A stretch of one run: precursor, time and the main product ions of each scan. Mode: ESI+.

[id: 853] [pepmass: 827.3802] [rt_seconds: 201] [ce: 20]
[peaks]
417.2403  100
89.0598  100
133.0854  72
333.1447  61
103.0759  49
337.2758  46
419.2560  39
435.2513  36
191.1281  33
147.1008  31
87.0805  28
418.2451  28
549.4882  28
177.1106  25
263.2366  24
339.2844  24
115.1116  23
155.0096  21
205.1411  19
END

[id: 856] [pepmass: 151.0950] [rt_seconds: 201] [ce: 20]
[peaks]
89.0594  100
END

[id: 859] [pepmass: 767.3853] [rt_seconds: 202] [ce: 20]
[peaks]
333.1445  100
334.1486  21
89.0596  7
103.0756  4
133.0854  4
END

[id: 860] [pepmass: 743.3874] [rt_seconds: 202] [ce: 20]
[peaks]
333.1448  100
334.1486  19
89.0595  10
147.1006  5
133.0856  5
103.0758  4
END

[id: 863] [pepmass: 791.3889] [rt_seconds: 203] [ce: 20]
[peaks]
333.1438  100
334.1481  21
89.0595  16
133.0852  9
103.0760  8
147.1005  6
191.1270  5
101.0602  5
177.1103  4
87.0441  4
791.3879  3
115.1112  3
117.0905  3
159.1371  3
END

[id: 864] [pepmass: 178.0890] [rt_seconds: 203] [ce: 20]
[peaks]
114.0911  100
118.0658  16
END

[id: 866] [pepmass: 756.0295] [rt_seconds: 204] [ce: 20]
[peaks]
89.0595  100
103.0750  68
133.0848  68
333.1447  53
177.1094  36
147.1005  32
191.1263  29
87.0805  23
145.1197  23
101.0962  22
101.0594  21
117.0917  20
159.1359  20
129.0898  15
115.1115  15
161.1155  15
END

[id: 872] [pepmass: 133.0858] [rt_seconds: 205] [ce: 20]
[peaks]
86.0966  100
END

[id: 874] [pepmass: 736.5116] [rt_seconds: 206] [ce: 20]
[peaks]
333.1453  100
89.0601  96
103.0751  70
133.0846  63
147.0991  48
177.1099  36
101.0959  29
101.0595  29
117.0905  29
301.1180  24
191.1261  22
334.1495  19
87.0800  18
205.1423  16
734.5062  15
END

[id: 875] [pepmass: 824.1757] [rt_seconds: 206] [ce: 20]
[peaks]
89.0597  100
333.1448  67
133.0852  46
103.0749  42
147.1007  40
417.2402  33
337.2738  30
191.1264  27
177.1119  22
101.0597  21
131.1062  21
101.0968  21
205.1420  19
87.0435  18
145.1223  17
159.1373  17
393.2434  17
549.4932  17
263.2343  16
END

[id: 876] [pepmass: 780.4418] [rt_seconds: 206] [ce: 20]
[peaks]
333.1448  100
89.0596  38
133.0849  31
103.0751  29
334.1485  22
147.1009  21
191.1266  13
177.1100  10
101.0967  9
129.0901  9
159.1360  7
87.0800  7
780.4430  6
117.0904  6
END

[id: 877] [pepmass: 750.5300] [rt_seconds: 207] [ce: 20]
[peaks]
89.0594  100
133.0845  85
103.0759  67
333.1467  66
315.1341  47
147.1015  45
191.1267  30
177.1112  24
101.0960  22
87.0803  20
101.0599  19
334.1483  18
235.1555  18
145.1218  16
END

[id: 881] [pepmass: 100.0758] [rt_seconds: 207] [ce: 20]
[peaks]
100.0756  100
END

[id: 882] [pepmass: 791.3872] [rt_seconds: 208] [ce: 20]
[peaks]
333.1439  100
334.1478  16
89.0596  9
133.0855  8
147.1005  6
103.0758  6
191.1262  3
END

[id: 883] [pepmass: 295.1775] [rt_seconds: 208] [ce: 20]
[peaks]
114.0653  100
103.0384  83
END

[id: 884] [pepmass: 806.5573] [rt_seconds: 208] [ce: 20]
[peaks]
89.0594  100
333.1436  65
133.0851  64
147.1005  50
103.0757  47
191.1255  37
393.2430  33
177.1110  28
87.0804  28
101.0599  23
159.1380  18
161.1159  18
101.0955  18
END

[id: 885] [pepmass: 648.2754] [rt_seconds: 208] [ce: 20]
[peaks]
333.1439  100
238.0887  55
133.0853  40
89.0595  34
103.0757  18
334.1488  18
147.0999  15
END

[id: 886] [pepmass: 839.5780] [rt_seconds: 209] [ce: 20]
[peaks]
89.0592  100
133.0858  92
103.0751  76
333.1454  67
87.0806  43
159.1364  42
177.1119  39
448.3069  38
101.0597  33
191.1259  33
147.1011  33
101.0967  27
END

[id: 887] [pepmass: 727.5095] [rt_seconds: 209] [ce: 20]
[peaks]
333.1446  100
89.0597  31
334.1475  25
133.0851  20
103.0759  19
147.1000  11
177.1103  11
101.0598  8
191.1283  8
87.0441  8
161.1158  6
117.0911  6
85.0646  6
315.1328  6
101.0966  6
115.1109  5
73.0285  5
145.1198  5
129.0912  5
159.1368  5
END

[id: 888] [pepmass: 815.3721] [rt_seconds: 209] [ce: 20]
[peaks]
333.1451  100
89.0599  29
133.0847  23
334.1483  19
103.0758  18
147.1006  17
145.1209  11
191.1279  9
101.0603  7
101.0960  7
87.0802  7
73.0655  7
238.0895  6
END

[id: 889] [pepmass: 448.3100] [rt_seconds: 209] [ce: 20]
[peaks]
337.2738  100
448.3067  89
417.2406  41
309.2598  36
155.0092  31
263.2348  30
355.2635  25
95.0857  16
98.9845  15
81.0706  14
END

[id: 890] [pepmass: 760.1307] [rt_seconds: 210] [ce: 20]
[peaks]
89.0598  100
103.0753  61
133.0856  53
147.1012  46
333.1422  31
177.1107  25
191.1264  24
115.1121  21
101.0603  16
205.1423  16
101.0968  15
87.0802  15
145.1210  15
87.0435  14
131.1057  14
238.0901  13
301.1171  13
161.1160  13
END

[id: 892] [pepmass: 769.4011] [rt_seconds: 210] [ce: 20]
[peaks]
333.1446  100
334.1479  25
89.0601  6
133.0852  5
103.0753  4
147.1011  3
335.1515  3
767.3849  3
END

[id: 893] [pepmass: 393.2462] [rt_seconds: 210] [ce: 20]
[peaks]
376.2597  100
155.0094  69
377.2638  26
END

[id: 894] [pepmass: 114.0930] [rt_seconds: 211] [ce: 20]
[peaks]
114.0909  100
END

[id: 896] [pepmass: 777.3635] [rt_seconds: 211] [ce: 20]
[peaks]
333.1445  100
89.0596  71
133.0858  41
103.0755  27
191.1262  24
147.1006  23
177.1106  22
334.1496  20
101.0954  19
145.1203  17
131.1063  14
238.0874  14
101.0585  13
205.1415  12
END

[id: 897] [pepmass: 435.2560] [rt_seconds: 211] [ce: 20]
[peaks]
155.0094  100
337.2734  91
339.2873  44
98.9845  34
417.2431  31
399.2376  28
338.2774  27
END

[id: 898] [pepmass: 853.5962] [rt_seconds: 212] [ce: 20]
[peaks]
575.5039  100
577.5211  57
133.0846  56
89.0598  52
333.1440  49
576.5068  45
103.0756  30
147.0995  22
578.5232  21
117.0909  21
448.3106  19
145.1224  17
191.1258  16
115.1120  16
END

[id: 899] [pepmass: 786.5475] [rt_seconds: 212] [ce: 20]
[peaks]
333.1451  100
89.0602  62
133.0857  34
103.0755  26
147.1016  21
191.1271  17
177.1116  14
101.0950  14
87.0810  11
334.1469  10
101.0601  10
87.0444  10
145.1203  9
END

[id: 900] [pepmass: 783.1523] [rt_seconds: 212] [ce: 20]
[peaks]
333.1441  100
89.0595  66
133.0843  49
147.1007  42
103.0753  33
334.1476  26
191.1265  17
177.1106  16
87.0798  15
159.1389  15
87.0445  14
115.1118  14
205.1422  14
145.1218  13
101.0965  12
73.0651  11
101.0594  11
117.0899  10
END

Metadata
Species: Homo sapiens
Instrument: Bruker Impact II QqTOF
Run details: method: HILIC; SeQuant ZIC-pHILIC Column; Bruker Impact II QqTOF; clinical group: compensated NAFLD-related cirrhosis; material: serum; chromatography: HILIC; SeQuant ZIC-pHILIC Column
Study: Cirrhosis-related metabolomics study
